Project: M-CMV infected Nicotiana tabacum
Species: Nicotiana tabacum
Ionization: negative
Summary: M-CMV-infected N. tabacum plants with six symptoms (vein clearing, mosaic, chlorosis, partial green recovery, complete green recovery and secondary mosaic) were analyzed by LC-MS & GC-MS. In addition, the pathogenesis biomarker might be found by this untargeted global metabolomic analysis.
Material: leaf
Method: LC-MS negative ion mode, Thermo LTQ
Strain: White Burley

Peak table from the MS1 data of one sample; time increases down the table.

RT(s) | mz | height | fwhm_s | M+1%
290 | 408.6 | 8.2e2 | 4 | -
290 | 629.3 | 8.1e2 | 2 | -
290 | 469.2 | 6.4e2 | 5 | -
290 | 672.6 | 5.8e2 | 7 | -
290 | 683.2 | 5.7e2 | 7 | -
290 | 837.5 | 5.4e2 | 3 | -
291 | 228.9 | 3.0e3 | 49 | -
291 | 178.3 | 9.9e2 | 3 | -
291 | 550.7 | 5.7e2 | 2 | -
291 | 144.2 | 2.3e3 | 2 | -
291 | 739.3 | 7.8e2 | 2 | -
291 | 791.4 | 7.2e2 | 5 | -
291 | 499.5 | 7.1e2 | 4 | -
291 | 427.2 | 6.9e2 | 14 | -
291 | 811.5 | 5.8e2 | 2 | 71
291 | 474.2 | 5.6e2 | 4 | -
291 | 906.3 | 5.5e2 | 4 | -
291 | 513.3 | 5.4e2 | 7 | -
292 | 291.2 | 1.5e3 | 2 | -
292 | 645.4 | 1.1e3 | 9 | 57
292 | 707.2 | 8.4e2 | 8 | -
292 | 372.3 | 8.0e2 | 8 | -
292 | 446.3 | 5.6e2 | 5 | -
292 | 400.9 | 1.5e3 | 20 | -
292 | 396.3 | 7.5e2 | 6 | -
293 | 489.2 | 2.1e3 | 2 | 38
293 | 619.5 | 1.5e3 | 2 | 43
293 | 687.3 | 5.6e2 | 8 | -
293 | 111.3 | 2.9e3 | 6 | -
293 | 505.4 | 2.4e3 | 2 | 30
293 | 425.0 | 2.0e3 | 3 | -
293 | 328.4 | 1.5e3 | 3 | -
293 | 504.5 | 1.2e3 | 6 | -
293 | 860.2 | 9.0e2 | 3 | -
293 | 839.1 | 8.4e2 | 4 | -
293 | 719.3 | 7.8e2 | 4 | -
293 | 589.2 | 7.8e2 | 4 | -
293 | 482.5 | 7.0e2 | 13 | -
293 | 603.3 | 6.1e2 | 6 | -
293 | 745.2 | 5.9e2 | 5 | -
293 | 643.1 | 5.7e2 | 5 | -
293 | 358.4 | 5.6e2 | 7 | -
293 | 710.2 | 5.6e2 | 5 | -
293 | 426.3 | 5.6e2 | 5 | -
293 | 722.7 | 5.1e2 | 3 | -
294 | 376.3 | 1.9e3 | 2 | -
294 | 380.0 | 2.6e3 | 2 | -
294 | 382.1 | 1.9e3 | 3 | -
294 | 697.2 | 1.0e3 | 3 | -
294 | 699.2 | 8.1e2 | 5 | -
294 | 378.5 | 6.4e2 | 4 | -
295 | 381.2 | 3.7e3 | 3 | -
295 | 106.3 | 1.5e3 | 4 | -
295 | 499.2 | 1.3e3 | 3 | 35
295 | 286.8 | 8.9e2 | 4 | -
295 | 657.4 | 7.6e2 | 8 | -
295 | 478.4 | 5.5e2 | 8 | -
295 | 607.3 | 2.2e3 | 2 | -
295 | 667.5 | 2.2e3 | 3 | 56
295 | 440.7 | 1.5e3 | 7 | -
295 | 334.8 | 1.4e3 | 8 | -
295 | 415.1 | 8.0e2 | 10 | -
295 | 416.3 | 7.0e2 | 2 | -
295 | 649.3 | 6.2e2 | 3 | -
295 | 609.3 | 6.0e2 | 5 | -
295 | 350.4 | 5.6e2 | 10 | -
295 | 673.4 | 5.4e2 | 6 | -
295 | 598.6 | 5.2e2 | 8 | -
296 | 401.0 | 1.8e3 | 8 | -
296 | 264.3 | 1.2e3 | 4 | -
296 | 440.3 | 1.0e3 | 5 | -
296 | 441.2 | 8.6e2 | 5 | -
296 | 626.5 | 6.4e2 | 4 | -
296 | 503.4 | 1.9e3 | 3 | -
296 | 361.2 | 1.8e3 | 2 | -
296 | 385.4 | 1.7e3 | 2 | -
296 | 278.3 | 1.2e3 | 2 | -
296 | 801.5 | 1.0e3 | 2 | 75
296 | 362.2 | 9.1e2 | 3 | -
296 | 420.4 | 8.8e2 | 4 | -
296 | 391.0 | 8.4e2 | 4 | -
296 | 457.4 | 8.1e2 | 2 | 44
296 | 741.5 | 7.5e2 | 2 | -
297 | 277.2 | 3.8e3 | 2 | -
297 | 321.2 | 2.0e3 | 2 | -
297 | 363.2 | 1.6e3 | 3 | -
297 | 647.3 | 1.4e3 | 6 | -
297 | 625.5 | 6.5e2 | 4 | -
297 | 336.5 | 6.2e2 | 6 | -
297 | 791.4 | 5.9e2 | 6 | -
297 | 258.9 | 5.5e2 | 4 | -
297 | 263.2 | 2.1e3 | 2 | -
297 | 771.7 | 8.4e2 | 4 | -
297 | 638.6 | 7.6e2 | 6 | -
297 | 515.5 | 6.7e2 | 4 | -
297 | 577.5 | 5.9e2 | 11 | -
297 | 648.6 | 5.5e2 | 4 | -
298 | 437.4 | 4.2e3 | 2 | 31
298 | 411.3 | 1.2e3 | 2 | -
298 | 591.3 | 7.3e2 | 4 | -
